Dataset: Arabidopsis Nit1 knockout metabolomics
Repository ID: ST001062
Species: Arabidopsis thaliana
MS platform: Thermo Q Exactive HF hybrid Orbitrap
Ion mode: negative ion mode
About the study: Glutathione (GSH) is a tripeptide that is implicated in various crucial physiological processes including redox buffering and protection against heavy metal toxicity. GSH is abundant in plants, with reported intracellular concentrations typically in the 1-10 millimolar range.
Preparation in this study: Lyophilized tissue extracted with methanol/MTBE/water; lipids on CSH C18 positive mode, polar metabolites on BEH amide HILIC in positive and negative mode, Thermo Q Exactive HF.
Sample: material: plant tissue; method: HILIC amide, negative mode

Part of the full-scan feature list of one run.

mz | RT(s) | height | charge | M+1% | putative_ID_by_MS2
245.043 | 508 | 2.5e8 | 1 | 7 | C6H14O8P-
145.061 | 509 | 5.5e8 | 1 | 6 |
133.013 | 509 | 2.5e8 | 1 | 5 | C4H5O5-
127.050 | 509 | 2.2e7 | 1 | 5 | C5H7N2O2-
165.040 | 509 | 1.8e7 | 1 | 6 |
115.003 | 509 | 1.7e7 | 1 | 4 |
128.034 | 509 | 1.1e7 | 1 | 4 |
209.066 | 509 | 1.1e7 | 1 | 8 | C7H13O7-
402.165 | 509 | 6.4e6 | 1 | 13 |
291.131 | 509 | 6.0e6 | 1 | 12 | C10H19N4O6-
302.101 | 509 | 5.0e6 | 1 | 12 |
146.058 | 509 | 4.0e6 | 1 | 6 |
61.987 | 509 | 2.4e7 | - | - |
150.092 | 509 | 9.9e6 | 1 | 8 |
337.078 | 510 | 1.0e8 | 1 | 13 |
227.023 | 510 | 1.1e7 | 1 | 6 | C6H11O7S-
175.046 | 513 | 2.7e7 | 1 | 4 | C4H8N4O4 [M-H]-
132.040 | 513 | 1.4e7 | - | - |
351.102 | 513 | 8.1e6 | 1 | 8 | C8H15N8O8-
89.034 | 513 | 7.8e6 | 1 | 3 |
104.034 | 513 | 7.8e7 | 1 | 3 |
61.987 | 513 | 1.8e7 | - | - |
134.016 | 513 | 9.5e6 | 1 | 1 |
147.029 | 513 | 6.7e6 | - | - | C5H7O5-
191.055 | 513 | 4.4e6 | 1 | 9 | C7H11O6-
61.987 | 516 | 1.3e7 | - | - |
131.045 | 517 | 1.4e8 | 1 | 0 |
113.034 | 517 | 1.6e7 | 1 | 4 | C4H5N2O2-
61.987 | 517 | 1.4e7 | - | - |
114.019 | 517 | 7.0e6 | 1 | 3 | C4H4NO3-
132.048 | 517 | 5.9e6 | 1 | 15 |
187.072 | 518 | 4.3e6 | 1 | 6 | Aceglutamide, C7H12N2O4 [M-H]-
149.064 | 519 | 1.4e7 | - | - |
115.003 | 520 | 8.1e6 | - | - |
146.045 | 520 | 8.0e8 | 1 | 4 | C5H9NO4 [M-H]-
102.055 | 520 | 3.7e7 | 1 | 5 |
134.016 | 520 | 5.5e6 | - | - |
128.034 | 521 | 4.5e7 | 1 | 5 | C5H6NO3-
315.081 | 521 | 7.7e6 | 1 | 10 |
180.980 | 521 | 5.1e6 | - | - | C4H5O6S-
146.045 | 522 | 5.7e8 | - | - | C5H9NO4 [M-H]-
131.081 | 522 | 1.1e7 | 1 | 6 |
349.184 | 522 | 6.6e6 | 1 | 13 |
225.061 | 523 | 4.1e7 | 1 | 8 | C7H13O8-
174.088 | 523 | 2.2e7 | 1 | 7 |
179.055 | 523 | 8.8e6 | 1 | 6 |
262.057 | 524 | 1.3e7 | 1 | 10 | C9H12NO8-
191.019 | 524 | 1.2e7 | 1 | 6 | Citric acid, C6H8O7 [M-H]-
237.061 | 524 | 9.0e6 | - | - | C8H13O8-
61.987 | 524 | 8.6e6 | - | - |
337.078 | 524 | 8.4e6 | 1 | 13 |
195.050 | 524 | 7.5e6 | - | - | C6H12O7 [M-H]-
177.040 | 524 | 6.1e6 | 1 | 7 |
214.048 | 524 | 1.3e7 | 1 | 5 | C5H13NO6P-
61.987 | 526 | 6.0e6 | - | - |
61.987 | 527 | 5.9e6 | - | - |
61.987 | 530 | 1.6e7 | - | - |
61.987 | 530 | 2.3e7 | - | - |
165.040 | 530 | 1.8e7 | 1 | 6 |
124.983 | 530 | 7.7e6 | - | - |
255.106 | 530 | 5.4e6 | 1 | 4 |
135.029 | 530 | 4.8e6 | 1 | 4 |
146.965 | 530 | 4.1e6 | - | - |
61.987 | 531 | 1.3e7 | - | - |
387.115 | 531 | 4.7e6 | 1 | 15 |
404.105 | 532 | 1.3e7 | 1 | 14 |
61.987 | 536 | 5.4e6 | - | - |
306.077 | 539 | 4.1e7 | 1 | 10 |
242.078 | 544 | 2.3e7 | 1 | 10 |
61.987 | 544 | 4.6e6 | - | - |
61.987 | 545 | 5.7e6 | - | - |
61.987 | 547 | 5.1e6 | - | - |
115.003 | 547 | 4.2e6 | - | - |
135.048 | 549 | 2.5e7 | 1 | 4 |
132.029 | 549 | 2.4e8 | 1 | 0 | C4H6NO4-
88.039 | 549 | 1.3e7 | 1 | 4 |
195.050 | 550 | 3.6e7 | 1 | 7 | C6H12O7 [M-H]-
191.019 | 550 | 1.4e7 | 1 | 7 | Citric acid, C6H8O7 [M-H]-
237.061 | 550 | 1.3e7 | 1 | 9 |
133.032 | 550 | 1.1e7 | 1 | 2 |
165.040 | 550 | 9.9e6 | 1 | 5 | C5H9O6-
115.003 | 550 | 6.1e6 | 1 | 5 |
287.050 | 550 | 4.3e6 | 1 | 10 |
135.029 | 553 | 9.9e6 | 1 | 4 |
182.012 | 553 | 3.9e6 | 1 | 4 |
61.987 | 554 | 5.4e6 | - | - |
61.987 | 556 | 6.0e6 | - | - |
61.987 | 559 | 6.9e6 | - | - |
154.061 | 559 | 5.7e6 | 1 | 7 | histidine, C6H9N3O2 [M-H]-
228.064 | 559 | 3.9e6 | 1 | 7 |
61.987 | 561 | 6.1e6 | - | - |
404.105 | 562 | 1.1e7 | 1 | 12 |
387.115 | 562 | 9.7e6 | 1 | 14 |
341.109 | 562 | 6.0e6 | 1 | 14 |
173.104 | 565 | 1.4e7 | 1 | 6 | C6H14N4O2 [M-H]-
61.987 | 567 | 6.8e6 | - | - |
191.019 | 567 | 6.6e6 | - | - | Citric acid, C6H8O7 [M-H]-
61.987 | 571 | 6.6e6 | - | - |
61.987 | 574 | 8.9e6 | - | - |
61.987 | 577 | 8.7e6 | - | - |
61.987 | 579 | 7.3e6 | - | - |
61.987 | 580 | 8.1e6 | 1 | 0 |
61.987 | 582 | 8.7e6 | 1 | 0 |
61.987 | 584 | 9.7e6 | - | - |
61.987 | 585 | 8.3e6 | - | - |
355.088 | 586 | 5.0e6 | 1 | 13 | C12H19O12-
500.102 | 587 | 3.7e6 | 1 | 19 | C16H26N3O11S2-
146.965 | 587 | 8.6e6 | - | - |
61.987 | 588 | 1.2e7 | - | - |
158.978 | 589 | 3.2e8 | 1 | 11 |
114.988 | 589 | 3.0e7 | - | - |
386.940 | 589 | 3.0e7 | 1 | 42 |
500.920 | 589 | 6.7e6 | - | - |
502.918 | 589 | 4.7e6 | 1 | 45 |
116.985 | 589 | 4.4e6 | - | - |
333.060 | 590 | 3.8e6 | 1 | 15 | C9H18O11P-
130.983 | 591 | 2.1e7 | 1 | 3 |
272.959 | 591 | 2.1e8 | 1 | 28 |
175.968 | 591 | 1.6e7 | 1 | 12 |
501.921 | 591 | 4.6e6 | - | - |
115.988 | 591 | 4.1e6 | - | - |
114.988 | 592 | 2.7e7 | - | - |
289.949 | 595 | 4.6e7 | 1 | 29 |
61.987 | 599 | 1.5e7 | - | - |
61.987 | 600 | 1.5e7 | - | - |
306.939 | 600 | 1.4e7 | 1 | 26 |
192.958 | 601 | 2.5e7 | 1 | 12 |
61.987 | 601 | 1.2e7 | - | - |
209.949 | 606 | 4.7e7 | 1 | 12 |
61.987 | 606 | 1.1e7 | - | - |
146.965 | 606 | 5.2e6 | - | - |
61.987 | 607 | 1.0e7 | - | - |
288.937 | 608 | 7.1e6 | 1 | 16 |
434.872 | 609 | 6.1e7 | - | - |
564.830 | 609 | 1.6e7 | 1 | 11 |
306.919 | 609 | 4.1e6 | 1 | 8 |
61.987 | 609 | 3.9e6 | - | - |
174.955 | 610 | 4.2e8 | 1 | 3 |
308.907 | 610 | 8.9e6 | 1 | 5 |
146.960 | 611 | 1.9e7 | 1 | 3 |
304.914 | 611 | 2.1e8 | 1 | 6 |
178.948 | 611 | 1.0e7 | 1 | 4 |
435.875 | 611 | 4.7e6 | - | - |
96.959 | 611 | 2.0e7 | - | - |
226.918 | 611 | 1.1e7 | 1 | 2 |
310.871 | 611 | 7.8e6 | 1 | 2 |
180.912 | 611 | 4.8e6 | - | - |
440.829 | 611 | 4.6e6 | 1 | 7 |
191.946 | 612 | 1.2e7 | - | - |
321.904 | 612 | 1.4e7 | 1 | 4 |
61.987 | 617 | 8.3e6 | - | - |
61.987 | 620 | 7.4e6 | - | - |
61.987 | 622 | 1.0e7 | - | - |
208.936 | 624 | 4.6e6 | 1 | 1 |
61.987 | 625 | 8.1e6 | - | - |
61.987 | 625 | 8.1e6 | - | - |
61.987 | 628 | 9.3e6 | - | - |
61.987 | 630 | 9.2e6 | - | - |
146.965 | 632 | 1.2e7 | - | - |
61.987 | 632 | 8.8e6 | - | - |
61.987 | 636 | 7.8e6 | - | - |
61.987 | 640 | 7.4e6 | - | - |
225.926 | 641 | 8.1e6 | - | - |
61.987 | 644 | 8.3e6 | - | - |
61.987 | 649 | 8.3e6 | - | - |
61.987 | 652 | 7.7e6 | - | - |
61.987 | 655 | 7.3e6 | - | - |
61.987 | 667 | 9.1e6 | - | - |
61.987 | 668 | 8.6e6 | - | - |
61.987 | 670 | 8.7e6 | 1 | 0 |
61.987 | 673 | 9.1e6 | - | - |
61.987 | 677 | 9.6e6 | - | - |
61.987 | 678 | 8.7e6 | - | - |
61.987 | 681 | 8.9e6 | 1 | 0 |
61.987 | 682 | 8.9e6 | - | - |
61.987 | 683 | 9.2e6 | - | - |
61.987 | 686 | 8.7e6 | - | - |
61.987 | 691 | 9.0e6 | 1 | 0 |
61.987 | 692 | 9.4e6 | - | - |
61.987 | 697 | 9.9e6 | - | - |
241.899 | 700 | 1.8e7 | 1 | 2 |
61.987 | 700 | 9.9e6 | - | - |
61.987 | 701 | 1.0e7 | - | - |
61.987 | 703 | 9.1e6 | - | - |
61.987 | 706 | 9.9e6 | - | - |
61.987 | 709 | 1.1e7 | - | - |
61.987 | 711 | 1.1e7 | - | - |
214.880 | 712 | 1.1e7 | 1 | 3 |
146.965 | 712 | 4.5e6 | - | - |
61.987 | 712 | 1.0e7 | - | - |
61.987 | 714 | 1.1e7 | - | - |
61.987 | 715 | 1.1e7 | - | - |
61.987 | 716 | 1.0e7 | - | - |
61.987 | 719 | 1.1e7 | - | - |
146.965 | 719 | 5.3e6 | - | - |
61.987 | 720 | 1.1e7 | - | - |
61.987 | 721 | 1.1e7 | 1 | 0 |
61.987 | 724 | 1.1e7 | - | - |
61.987 | 727 | 1.1e7 | - | - |
146.965 | 727 | 6.9e6 | - | - |
61.987 | 732 | 1.2e7 | - | - |
61.987 | 733 | 1.2e7 | - | - |
61.987 | 735 | 1.1e7 | - | - |
61.987 | 740 | 1.1e7 | - | - |
61.987 | 741 | 1.2e7 | - | - |
146.965 | 741 | 8.2e6 | - | - |
61.987 | 744 | 1.2e7 | - | - |
61.987 | 747 | 1.2e7 | - | - |
61.987 | 751 | 1.2e7 | - | - |
61.987 | 754 | 1.2e7 | - | - |
146.965 | 754 | 9.9e6 | - | - |
146.965 | 756 | 1.1e7 | - | - |
61.987 | 757 | 1.3e7 | - | - |
61.987 | 758 | 1.2e7 | - | - |
61.987 | 760 | 1.2e7 | - | - |
146.965 | 761 | 1.1e7 | - | - |
61.987 | 765 | 1.3e7 | - | - |
61.987 | 769 | 1.3e7 | - | - |
146.965 | 769 | 1.1e7 | - | - |
61.987 | 770 | 1.3e7 | - | - |
61.987 | 771 | 1.2e7 | - | - |
61.987 | 777 | 1.3e7 | - | - |
61.987 | 778 | 1.3e7 | - | - |
146.965 | 779 | 1.2e7 | - | - |
61.987 | 779 | 1.2e7 | - | - |
61.987 | 780 | 1.2e7 | - | - |
61.987 | 782 | 1.3e7 | - | - |
146.965 | 782 | 1.2e7 | - | - |
61.987 | 785 | 1.3e7 | - | - |
61.987 | 787 | 1.3e7 | - | - |
61.987 | 789 | 1.3e7 | 1 | 0 |
61.987 | 790 | 1.3e7 | 1 | 0 |
146.965 | 791 | 1.3e7 | - | - |
61.987 | 791 | 1.4e7 | 1 | 0 |
61.987 | 794 | 1.3e7 | - | - |
146.965 | 794 | 1.3e7 | - | - |
61.987 | 795 | 1.4e7 | - | - |
61.987 | 797 | 1.3e7 | 1 | 0 |
146.965 | 797 | 1.1e7 | - | - |
146.965 | 800 | 1.3e7 | - | - |
61.987 | 802 | 1.4e7 | - | - |
61.987 | 804 | 1.2e7 | - | - |
146.965 | 805 | 1.2e7 | - | - |
61.987 | 806 | 1.4e7 | - | - |
61.987 | 807 | 1.2e7 | - | - |
61.987 | 807 | 1.2e7 | - | - |
146.965 | 808 | 1.3e7 | - | - |
61.987 | 808 | 1.4e7 | - | - |
146.965 | 811 | 1.2e7 | - | - |
61.987 | 811 | 1.4e7 | - | - |
146.965 | 815 | 1.2e7 | - | - |
61.987 | 816 | 1.4e7 | 1 | 0 |
61.987 | 818 | 1.4e7 | - | - |
146.965 | 818 | 1.2e7 | - | - |
61.987 | 822 | 1.4e7 | - | - |
61.987 | 824 | 1.4e7 | - | - |
146.965 | 824 | 1.2e7 | - | - |
61.987 | 826 | 1.3e7 | - | - |
146.965 | 829 | 1.2e7 | - | - |
61.987 | 830 | 1.4e7 | - | - |
61.987 | 830 | 1.3e7 | - | - |
61.987 | 831 | 1.4e7 | - | - |
146.965 | 836 | 1.3e7 | - | - |
61.987 | 837 | 1.4e7 | - | - |
146.965 | 839 | 1.1e7 | - | - |
61.987 | 842 | 1.4e7 | - | - |
146.965 | 844 | 1.0e7 | - | - |
61.987 | 845 | 1.4e7 | - | - |
146.965 | 847 | 9.5e6 | - | - |
61.987 | 847 | 1.4e7 | - | - |
146.965 | 850 | 1.1e7 | - | - |
61.987 | 850 | 1.5e7 | - | - |
61.987 | 854 | 1.4e7 | - | - |
61.987 | 856 | 1.4e7 | - | - |
61.987 | 859 | 1.4e7 | - | - |
146.965 | 859 | 8.2e6 | - | - |
61.987 | 863 | 1.2e7 | - | - |
61.987 | 867 | 1.2e7 | - | - |
146.965 | 867 | 7.6e6 | - | - |
61.987 | 868 | 1.2e7 | - | - |
61.987 | 870 | 1.2e7 | - | - |
146.965 | 870 | 5.9e6 | - | - |
61.987 | 871 | 1.2e7 | - | - |
61.987 | 873 | 9.6e6 | - | - |
146.965 | 874 | 5.3e6 | - | - |
61.987 | 874 | 1.1e7 | - | - |
61.987 | 875 | 1.1e7 | - | - |
146.965 | 878 | 5.7e6 | - | - |
61.987 | 879 | 1.1e7 | - | - |
146.965 | 883 | 4.9e6 | - | - |
146.965 | 885 | 4.8e6 | - | - |
61.987 | 886 | 9.8e6 | - | - |
146.965 | 888 | 4.2e6 | - | - |
146.965 | 889 | 4.6e6 | - | - |
146.965 | 891 | 4.6e6 | - | - |
61.987 | 892 | 9.5e6 | - | - |
61.987 | 893 | 9.2e6 | - | - |
61.987 | 894 | 9.0e6 | - | - |
61.987 | 898 | 8.9e6 | - | - |
